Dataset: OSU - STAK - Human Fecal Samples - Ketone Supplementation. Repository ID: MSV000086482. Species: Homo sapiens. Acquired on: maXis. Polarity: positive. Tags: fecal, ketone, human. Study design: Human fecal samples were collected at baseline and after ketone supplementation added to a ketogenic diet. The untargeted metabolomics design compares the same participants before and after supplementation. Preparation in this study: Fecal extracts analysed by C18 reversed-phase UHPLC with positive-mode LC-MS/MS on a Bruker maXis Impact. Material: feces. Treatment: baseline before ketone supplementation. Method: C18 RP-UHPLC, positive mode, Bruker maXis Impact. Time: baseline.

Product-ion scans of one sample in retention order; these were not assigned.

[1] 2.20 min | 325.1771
207.114, 1000
325.177, 822
208.116, 172
189.104, 158
233.015, 132
225.124, 96
220.119, 82
84.082, 76
83.048, 57
280.167, 52
261.006, 48
107.062, 43
264.985, 37
101.059, 36
161.108, 36
234.023, 36
147.116, 34
162.012, 33
247.022, 31

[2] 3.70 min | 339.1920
164.070, 1000
136.075, 350
182.081, 198
165.073, 110
126.092, 74
137.079, 42
83.085, 32

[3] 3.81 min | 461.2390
180.102, 1000
157.061, 128
181.105, 118
126.090, 49
139.049, 35

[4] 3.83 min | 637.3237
344.173, 1000
637.324, 449
343.166, 410
345.176, 218
469.257, 211
512.240, 142
470.261, 69
513.243, 46

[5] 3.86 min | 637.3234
344.173, 1000
343.166, 385
637.324, 377
345.177, 210
469.257, 180
512.239, 137
470.261, 64
513.243, 41

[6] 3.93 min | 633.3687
344.172, 1000
343.165, 381
133.086, 182
469.257, 170
180.102, 167
89.059, 136
512.241, 116
345.178, 104
311.081, 64
387.217, 42
470.258, 42
86.095, 41
113.059, 38
177.115, 38
87.044, 37
159.093, 37
468.243, 36
201.121, 35
156.075, 32
386.208, 30

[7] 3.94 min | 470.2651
345.181, 1000
470.265, 592
346.185, 227
166.086, 84
344.173, 78
126.091, 65
180.102, 55
285.160, 39
347.187, 35

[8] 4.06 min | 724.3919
724.392, 1000
599.306, 638
474.223, 240
600.310, 212
133.085, 147
721.393, 143
89.059, 119
180.102, 89
722.389, 71
721.895, 71
475.226, 51
177.113, 50
601.316, 36
307.129, 30
722.889, 26
137.061, 26
111.043, 24
155.070, 20
473.216, 20
303.171, 19
470.262, 19

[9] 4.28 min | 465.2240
345.144, 1000
266.103, 419
180.102, 279
166.086, 204
308.112, 191
294.099, 184
433.197, 138
290.104, 130
299.140, 118
168.102, 90
309.122, 74
220.096, 72
206.080, 72
248.095, 71
388.178, 69
262.108, 68
416.175, 64
148.074, 61
167.089, 60
267.108, 59
292.113, 54
434.202, 50
181.105, 50
415.192, 49
355.168, 49
124.077, 48
101.024, 47
129.070, 44

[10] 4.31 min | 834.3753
180.102, 1000
530.196, 161
305.186, 124
181.105, 114
531.198, 51

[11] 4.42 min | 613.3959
180.102, 1000
182.118, 493
307.201, 493
181.107, 248
303.170, 194
304.173, 126
319.165, 106
329.184, 99
247.185, 91
183.121, 81
305.187, 76
611.341, 72
126.092, 71
308.206, 69
486.268, 55
168.103, 52
345.178, 40
164.105, 39
309.166, 33
122.095, 30

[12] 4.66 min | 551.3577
300.183, 1000
299.176, 494
426.275, 466
301.189, 438
549.343, 336
551.358, 279
425.267, 231
424.260, 158
427.278, 145
302.194, 61

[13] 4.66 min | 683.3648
266.103, 1000
303.171, 384
194.117, 249
319.202, 231
268.117, 198
267.106, 162
293.186, 155
391.184, 147
180.102, 137
126.091, 117
250.109, 117
204.103, 106
595.349, 105
631.350, 99
220.098, 87
168.101, 86
393.203, 84
192.101, 83
232.095, 78
345.181, 69
304.173, 68
333.187, 67
375.189, 62
320.204, 50
210.111, 44
392.193, 41
681.347, 41
470.268, 40

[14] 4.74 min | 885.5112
885.512, 1000
593.333, 318
468.250, 297
760.428, 222
594.337, 123
883.495, 118
761.430, 98
343.166, 91
469.253, 74
180.102, 70
581.333, 61
591.320, 56
456.250, 44
595.339, 34
466.234, 26
762.434, 25
758.413, 24
592.323, 22
344.167, 22
759.417, 22
582.336, 20
635.340, 16
470.260, 15
882.476, 15
457.252, 14
467.236, 13
633.335, 12
634.334, 11

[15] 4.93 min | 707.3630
707.364, 1000
582.278, 450
180.103, 249
457.197, 169
583.282, 136
290.104, 108
439.187, 96
564.276, 92
595.348, 86
522.261, 72
596.347, 72
546.262, 70
580.264, 68
705.357, 62
397.175, 59
470.262, 57
421.173, 55
345.180, 55
458.196, 53
343.164, 52
689.358, 46
294.133, 44
704.418, 43
584.289, 42
301.150, 41
150.092, 40
565.261, 39
303.169, 38

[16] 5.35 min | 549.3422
180.102, 1000
257.166, 409
134.096, 202
181.105, 110
258.169, 85
132.081, 50
299.177, 44
305.185, 35
424.261, 34
422.245, 33

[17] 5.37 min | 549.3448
180.103, 1000
257.164, 477
134.096, 218
181.105, 149
258.170, 71
422.245, 70
299.175, 52
255.148, 47
132.080, 43
300.185, 42

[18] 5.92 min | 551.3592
180.102, 1000
136.112, 604
259.181, 457
426.276, 193
181.104, 137
124.075, 90
301.191, 63
260.185, 61
427.278, 51
137.115, 51
412.189, 42
299.175, 41
303.171, 39
305.185, 32
300.182, 32

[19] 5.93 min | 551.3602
180.102, 1000
136.112, 540
259.180, 399
426.274, 176
181.105, 113
260.184, 88
301.191, 79
124.075, 72
137.115, 69
427.277, 62
300.182, 46
134.096, 43
305.186, 40
412.189, 35
303.170, 34

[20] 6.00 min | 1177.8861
357.279, 1000
358.282, 263
375.290, 184
785.593, 131
786.596, 69
339.268, 51
376.293, 47
359.285, 33

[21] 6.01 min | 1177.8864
357.280, 1000
358.283, 260
375.290, 181
785.594, 118
786.598, 61
339.269, 50
376.294, 49
359.286, 34

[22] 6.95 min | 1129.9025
359.295, 1000
360.299, 262
341.284, 121
323.274, 41
195.139, 35
361.302, 33

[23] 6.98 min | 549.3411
257.165, 1000
258.168, 170
180.102, 116

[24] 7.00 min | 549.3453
257.165, 1000
258.168, 158
180.102, 144

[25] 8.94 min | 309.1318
95.085, 1000
181.082, 981
116.107, 893
85.101, 677
139.078, 658
251.129, 646
249.115, 626
256.262, 570
107.086, 538
109.102, 532
123.080, 532
193.084, 494

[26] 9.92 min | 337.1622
135.116, 1000
209.079, 793
337.159, 786
137.096, 778
335.153, 701
193.087, 689
277.140, 667
83.085, 636
123.041, 621
335.179, 613
123.078, 594
284.295, 552
133.100, 517
69.070, 510
203.107, 494
111.079, 490
169.089, 475
335.214, 464
277.105, 452
121.100, 444
277.184, 418
107.085, 406
145.103, 383
280.162, 379
95.086, 364
278.149, 356
181.086, 349
60.044, 345

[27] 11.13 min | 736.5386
74.096, 1000
123.041, 170
181.083, 121
137.057, 99
255.119, 94
295.113, 74
237.109, 71
341.157, 69
311.149, 66
267.122, 55
329.155, 54
193.083, 52
197.076, 52
387.199, 51
195.096, 51
95.086, 41
295.147, 41
313.159, 38
437.210, 38
381.178, 37
179.069, 35
339.141, 35
427.221, 35
371.163, 35
385.183, 35
209.082, 34
461.234, 34
367.176, 33

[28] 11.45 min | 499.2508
123.042, 1000
181.084, 423
237.110, 384
255.120, 374
137.056, 317
195.099, 315
209.080, 312
197.078, 307
311.150, 253
295.153, 249
183.064, 241
74.097, 233
251.127, 218
179.067, 213
221.118, 213
309.166, 208
235.130, 207
211.095, 203
121.061, 191
253.102, 186
223.095, 178
497.268, 169
499.257, 169
369.191, 155
179.105, 144
239.093, 134
165.053, 132
325.166, 131

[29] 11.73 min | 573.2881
123.041, 1000
181.084, 513
197.080, 506
255.122, 447
237.112, 414
195.100, 410
329.159, 379
137.057, 356
209.078, 345
193.083, 311
571.505, 292
267.119, 286
313.161, 275
311.146, 257
327.142, 236
295.153, 217
183.061, 205
253.143, 200
253.106, 192
177.088, 189
221.113, 189
573.290, 188
571.274, 187
211.094, 186
74.096, 183
165.053, 180
235.130, 167
251.125, 162
